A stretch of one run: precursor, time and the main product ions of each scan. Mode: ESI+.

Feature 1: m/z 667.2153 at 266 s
strong (>30%): 337.1027 353.0989
medium (5-30%): 338.1073 354.1052

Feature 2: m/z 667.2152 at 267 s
strong (>30%): 337.1042 353.0997
medium (5-30%): 338.1062 354.1024

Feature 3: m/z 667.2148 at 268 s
strong (>30%): 337.1047 353.0999
medium (5-30%): 338.1101 351.2063 354.1004
weak (<5%): 665.4123

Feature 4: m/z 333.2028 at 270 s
strong (>30%): 149.0598 333.2042
medium (5-30%): 100.0823 105.0340 119.0849 131.0843 136.0794 145.0153 150.0607 151.0634 165.0518 179.1085 181.1583 183.2111 193.0394 209.0309 277.2085 307.1537 315.2612 316.3080 331.1781 331.2111
weak (<5%): 149.1044 153.0501 217.1067 279.2345 280.2260 289.1310

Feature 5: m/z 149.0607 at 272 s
strong (>30%): 149.0605
medium (5-30%): 105.0342 135.1034
weak (<5%): 80.9486 91.0552 136.1089

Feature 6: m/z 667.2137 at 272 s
strong (>30%): 337.1052 353.0987
medium (5-30%): 335.1850 338.1099 354.1037 355.1068 549.2364
weak (<5%): 149.0598 550.2265 609.2579

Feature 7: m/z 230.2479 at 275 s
strong (>30%): 230.2496
medium (5-30%): 106.0443 161.0934 212.2353
weak (<5%): 95.0523 157.0136 165.0076 181.1243 213.1833

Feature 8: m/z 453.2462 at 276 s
strong (>30%): 453.2455
medium (5-30%): 227.1273 451.2700
weak (<5%): 123.1192 127.1141 131.0677 139.0750 143.0864 144.0469 153.0627 169.0219 181.1209 183.1156 197.0594 201.0971 211.0939 251.1272 251.1768 257.2258 301.0814 399.3167 402.0852 409.2721 414.2986 416.2537 417.2927 432.3053 435.3001

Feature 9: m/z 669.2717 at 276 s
strong (>30%): 353.1004 669.2780
medium (5-30%): 170.1048 185.1335 190.0994 193.1627 227.1413 274.2805 294.1070 337.1060 353.2374 354.0818 365.1341 369.2020 415.2399 430.1920 493.2040 502.2158 549.2303 593.9836 609.2440 611.2585 641.3440 665.4232 666.2426 666.3845 666.4328 667.3355

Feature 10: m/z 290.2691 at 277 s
strong (>30%): 290.2707
medium (5-30%): 79.0557 91.0586 104.0703 123.0381 133.1066 137.1013 156.1119 185.1334 215.0365 217.1853 227.0558 229.1178 233.0819 234.1081 239.1796 240.8740 242.2507 243.2330 256.1471 267.0458
weak (<5%): 105.0677 171.0448 174.9404 205.1024 227.1580 230.1085 255.1653

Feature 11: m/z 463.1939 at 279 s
strong (>30%): 463.1945
medium (5-30%): 227.1351 347.1026 409.2753 443.2657 448.2377 461.2110 461.2535
weak (<5%): 85.0649 117.0897 143.1491 165.1008 177.1625 212.9366 233.0746 271.0149 288.0313 291.1820 374.2039 379.2569 383.1553 389.2135 401.0760 402.2653 429.2466 446.2817 460.1931 461.2924

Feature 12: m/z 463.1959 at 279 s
strong (>30%): 463.1943
medium (5-30%): 273.1847 461.2525
weak (<5%): 139.0742 180.0986 200.0776 203.1315 220.1861 221.0395 237.1117 245.1360 251.1217 255.1489 271.1628 273.2208 292.2394 295.1367 317.1954 319.1547 391.2101 403.3020 415.7093 427.2544 431.2092 433.0134 447.2456 455.7442 460.1877

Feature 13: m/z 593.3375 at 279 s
strong (>30%): 180.1023 303.1740
medium (5-30%): 124.0753 181.1071 193.1207 277.1849 283.1531 285.1623 304.1713 305.1839 337.1095 343.1592 391.2083 468.2403 469.2526 539.3353 573.3029 590.3008 591.3015 591.3347 593.3399
weak (<5%): 166.0845 233.0719 283.0833 319.2278 359.1902 365.6637 572.7837

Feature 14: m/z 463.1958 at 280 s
strong (>30%): 463.1947
medium (5-30%): 94.0656 97.0990 99.0826 127.0796 227.1231 236.9753 245.1427 255.1585 260.1200 261.1100 262.0474 273.1574 321.2211 337.1043 347.1236 348.1382 354.1799 362.0141 413.0093 415.2094 416.2968 419.1489 443.2647 444.2378 448.2789 460.3326 461.1874

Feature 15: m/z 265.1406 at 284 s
strong (>30%): 265.1389
medium (5-30%): 83.0824 107.0899 133.0697 135.0789 137.0940 158.0345 165.0920 168.0733 179.1044 208.0335 215.0171 218.0756 231.1759 236.0526 241.9736 249.0352 249.1823

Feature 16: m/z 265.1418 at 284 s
strong (>30%): 265.1401
medium (5-30%): 105.0282 133.0686 133.0907 139.1090 147.1034 147.9924 153.1356 154.9404 163.0751 165.1289 193.0293 205.0354 214.9868 217.9904 219.0814 253.1268 254.1521 263.1080
weak (<5%): 249.1804

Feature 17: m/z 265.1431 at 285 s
strong (>30%): 265.1406
medium (5-30%): 81.0752 98.0923 109.1002 121.1022 135.1135 141.0915 151.0752 165.0922 174.0972 183.0342 207.0760 208.0129 215.0216 219.1371 244.0923 249.1438 254.0173 254.1147
weak (<5%): 256.8599

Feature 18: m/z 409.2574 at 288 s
strong (>30%): 409.2546
medium (5-30%): 93.0727 99.0402 109.0267 121.0676 131.0863 142.0768 149.1333 152.1189 219.0950 230.8241 231.8430 235.1480 245.1039 257.0492 289.1336 310.1193 318.9339 329.1226 335.1880 338.7809 368.2834 385.1720 389.1769 406.9967 407.1451 407.2037 407.2419

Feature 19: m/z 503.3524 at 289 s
strong (>30%): 503.3561
medium (5-30%): 75.0434 95.0855 97.1033 110.1013 124.9920 136.9172 151.0926 161.0824 167.0291 199.0268 205.0995 211.0651 233.0788 261.1106 268.1670 338.1031 364.2073 389.3380 407.2885 409.0382 431.9365 434.7295 452.3372 458.2022 501.2386 501.2779 501.3479

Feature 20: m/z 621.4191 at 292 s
strong (>30%): 621.4221
medium (5-30%): 307.0934 337.1050 619.3856
weak (<5%): 75.9729 109.0307 140.0696 147.1225 151.1133 165.0941 173.0955 263.2175 303.1268 307.1855 308.1044 329.7593 365.1419 388.9397 389.2174 419.7707 441.2281 449.7259 477.7419 484.8182 584.3792 607.3328 618.2573 619.3238

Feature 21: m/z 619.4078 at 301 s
strong (>30%): 337.1086 619.4073
medium (5-30%): 123.0500 165.1675 175.1183 177.0457 187.1251 195.0962 208.9269 227.1316 305.1340 337.0605 355.1676 361.2436 365.1297 378.6956 397.2329 429.2562 447.2212 501.3026 503.2552 570.8066 599.3332 605.4154 613.2794 617.2671 617.3442 617.4037

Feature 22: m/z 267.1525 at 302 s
strong (>30%): 267.1544
medium (5-30%): 107.0871 108.0869 111.0930 119.1058 143.1069 151.0769 163.1496 180.0713 181.1287 185.0834 196.0592 206.1371 214.9986 230.1187 231.1771 249.0700 255.1277 264.9211
weak (<5%): 165.1291 197.0085 248.0788

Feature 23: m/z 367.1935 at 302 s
strong (>30%): 365.1360
medium (5-30%): 180.9910
weak (<5%): 119.0854 162.9812 365.2287

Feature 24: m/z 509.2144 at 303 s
strong (>30%): 509.2157
medium (5-30%): 221.0977 507.3005
weak (<5%): 85.1034 107.0508 111.0355 191.1061 197.0931 204.1758 219.1339 223.0968 248.2002 260.2425 263.0771 266.0762 278.1129 288.2655 299.1624 343.1556 349.1624 357.2389 373.2840 383.2417 430.6693 436.3350 453.3575 492.1971 506.3212

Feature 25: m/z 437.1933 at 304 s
strong (>30%): 437.1960
medium (5-30%): 435.2764
weak (<5%): 93.0713 109.0635 117.0732 149.0636 166.1268 179.1646 189.1145 191.1050 195.1144 197.0670 233.0721 237.1105 245.0700 249.2243 253.1835 264.0581 279.2006 297.1739 306.2096 329.2480 349.1783 365.0631 365.2137 395.2509 434.6877 435.2401

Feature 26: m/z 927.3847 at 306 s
strong (>30%): 923.0219 927.3842
medium (5-30%): 567.2687 677.9772 687.2980 807.3431 867.3669 868.3592 924.0156
weak (<5%): 158.1032 167.0858 205.0922 209.2247 365.1743 365.2091 393.1824 400.9305 612.2811 747.3062 748.3463 791.0001 808.1857 808.3511 922.0046 922.6783 922.9069 925.0278 925.4545

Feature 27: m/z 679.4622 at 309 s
strong (>30%): 337.1092 365.1365 679.4630
medium (5-30%): 365.2309 366.1378 677.4493
weak (<5%): 199.1132 276.1704 338.1104 339.1138 353.2261 365.2740 366.2022 419.2031 677.3975

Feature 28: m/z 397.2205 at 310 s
strong (>30%): 397.2204
medium (5-30%): 95.0851 119.0841 146.0907 151.0733 154.8912 156.0899 159.1144 201.1447 221.1934 222.9373 253.1661 254.1974 271.1578 297.1577 321.2388 337.1079 352.8913 353.2784 360.1965 381.1547 387.2664 395.1399 395.2129
weak (<5%): 160.0651 248.0951 314.1906 357.1295

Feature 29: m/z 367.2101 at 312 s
strong (>30%): 365.1365 367.2079
medium (5-30%): 365.2328
weak (<5%): 223.0917

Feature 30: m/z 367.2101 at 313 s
strong (>30%): 365.1344 367.2084
medium (5-30%): 249.1444 365.1958 365.2261

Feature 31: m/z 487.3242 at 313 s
strong (>30%): 109.0976 121.1027 133.0868 133.1024 143.0899 150.0598 156.1301 175.1060 179.1375 182.1122 195.0915 221.1537 221.9945 245.0652 251.1231 275.1837 294.2053 295.2268 311.2195 326.1224 335.2449 339.1500 369.2097 439.1191 444.9963 465.2472 483.8071 485.3229

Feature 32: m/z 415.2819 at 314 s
strong (>30%): 415.2835
medium (5-30%): 149.0609 357.2750
weak (<5%): 86.0973 100.0828 133.1026 134.0728 145.1007 148.1214 159.1144 161.1288 163.1490 173.1016 189.1697 209.1550 215.1804 221.1466 232.1804 294.1123 327.1623 337.1056 357.2299 358.2870 374.2220 377.1909 408.1806 413.2557 413.2937

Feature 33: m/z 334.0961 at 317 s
strong (>30%): 149.0595
medium (5-30%): 105.0339 150.0630 334.0969

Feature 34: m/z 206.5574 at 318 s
strong (>30%): 105.0333
medium (5-30%): 150.9845 160.9925 195.0496 197.0108 203.0737 204.0550
weak (<5%): 149.0966 178.9979

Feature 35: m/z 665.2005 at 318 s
strong (>30%): 337.1040
medium (5-30%): 338.1093 353.0795
weak (<5%): 351.0850

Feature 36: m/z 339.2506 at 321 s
strong (>30%): 337.1041
medium (5-30%): 339.2503

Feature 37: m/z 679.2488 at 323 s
strong (>30%): 337.1048 365.1342
medium (5-30%): 338.1069 366.1396 367.1440 677.4380

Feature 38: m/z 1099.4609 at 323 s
strong (>30%): 1099.4590
medium (5-30%): 135.0163 337.1632 359.2228 381.2408 412.2625 417.2428 433.8580 559.2681 799.3565 859.3924 860.3863 919.3907 920.3895 979.4150 980.4160 1039.4325 1040.4393 1041.4442 1097.5802
weak (<5%): 173.1023 179.0841 225.1132 376.2390 393.2475 424.9668 597.3054 671.1117

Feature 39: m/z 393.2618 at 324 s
strong (>30%): 393.2608
medium (5-30%): 105.0341 107.0882 121.1018 125.0990 135.1191 146.1249 149.0213 169.0793 171.0836 181.0760 186.9075 209.0735 215.0186 222.1878 226.1220 247.1703 251.1193 254.0629 254.1790 259.1345 269.0317 311.1346 311.1870 337.1077 338.1087 356.2271 391.2358

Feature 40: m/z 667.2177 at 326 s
strong (>30%): 337.1046
medium (5-30%): 233.0776 337.2351 338.1085 339.2516 353.1002

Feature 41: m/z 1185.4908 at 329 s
strong (>30%): 1185.4917
medium (5-30%): 167.0869 204.0906 271.1489 307.1477 337.1053 384.2411 403.2638 453.1116 457.2755 619.1045 624.3425 821.4328 885.3842 886.4244 1006.4524 1065.4517 1067.4346 1088.2809 1125.4630 1125.5454 1126.4788 1127.4927 1128.4792 1182.5647
weak (<5%): 143.0781 155.1323 503.2806

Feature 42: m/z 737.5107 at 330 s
strong (>30%): 737.5037
medium (5-30%): 337.1004 735.3922
weak (<5%): 179.1400 221.1204 235.1349 237.1027 255.1740 275.1865 318.1989 328.8470 352.2205 358.1850 375.7484 380.9850 383.1852 392.1664 393.1897 423.2196 469.2535 558.2307 561.2585 567.7119 635.2618 720.4097 733.4944 735.4660 735.5150

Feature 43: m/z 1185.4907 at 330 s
strong (>30%): 1185.4878
medium (5-30%): 165.0647 193.0992 204.0758 209.1304 211.1019 247.1445 318.8553 337.1023 503.2857 580.3107 596.4009 765.3405 825.3533 885.3856 887.3983 906.7803 945.4249 947.0239 1005.4178 1006.4297 1065.4531 1066.4631 1125.4780 1126.4688 1127.4735
weak (<5%): 766.3380 901.3842

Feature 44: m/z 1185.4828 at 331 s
strong (>30%): 1185.4938
medium (5-30%): 233.1346 503.2845 885.3864 945.4171 1005.4348 1006.4113 1065.4558 1066.4558 1125.4735 1126.4818
weak (<5%): 158.1091 166.0805 171.1144 217.0772 243.1353 247.1243 358.7055 435.2383 445.2658 677.2256 705.3329 766.3585 767.3724 825.3658 1015.8398 1125.3761 1126.9769

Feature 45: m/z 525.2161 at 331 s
strong (>30%): 153.0644 187.1139 189.1164 230.0396 252.1519 253.1422 253.2150 261.1124 267.2029 269.1579 269.8853 270.0721 281.2419 307.2247 355.1764 356.1565 362.2147 409.1270 460.6922 507.3674 522.3725 523.2841 523.3166
medium (5-30%): 147.0796 159.1111 178.1111 212.9991 257.1993

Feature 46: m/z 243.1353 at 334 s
strong (>30%): 243.1328
medium (5-30%): 85.0638 85.1057 115.0524 197.1968 225.1481

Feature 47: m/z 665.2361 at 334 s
strong (>30%): 337.1058 351.1201
medium (5-30%): 338.1071 352.1247 663.3865
weak (<5%): 353.1342

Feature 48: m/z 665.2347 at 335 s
strong (>30%): 337.1051 351.1203
medium (5-30%): 338.1100 352.1222

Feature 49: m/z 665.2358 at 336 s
strong (>30%): 337.1029 351.1202
medium (5-30%): 338.1082 352.1222 663.4213

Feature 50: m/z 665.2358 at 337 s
strong (>30%): 337.1044 351.1210 352.1289 663.4270
medium (5-30%): 181.0211 190.0385 195.0972 207.1347 216.1821 226.0199 227.1216 252.2355 267.1011 271.1428 323.1922 338.1140 339.1302 349.2044 350.9888 351.0171 351.0782 352.1847 365.1342 425.2375 445.2133 494.7818 529.3138 661.6192

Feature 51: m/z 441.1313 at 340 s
strong (>30%): 441.1313
medium (5-30%): 104.0299 109.1029 189.1622 191.1948 193.1599 223.1459 241.1352 267.2066 316.8689 323.1826 373.9095 403.2848 408.1856
weak (<5%): 105.0323 141.1264 152.9906 171.1120 207.1715 259.0820 263.0802 279.0212 283.1711 351.9159 396.1577 421.1872 439.1559 439.2997

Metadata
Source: Homo sapiens
MS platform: maXis
This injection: material: feces
Data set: Danone fermentation study
Keywords: fecal, fermentation, fermented foods
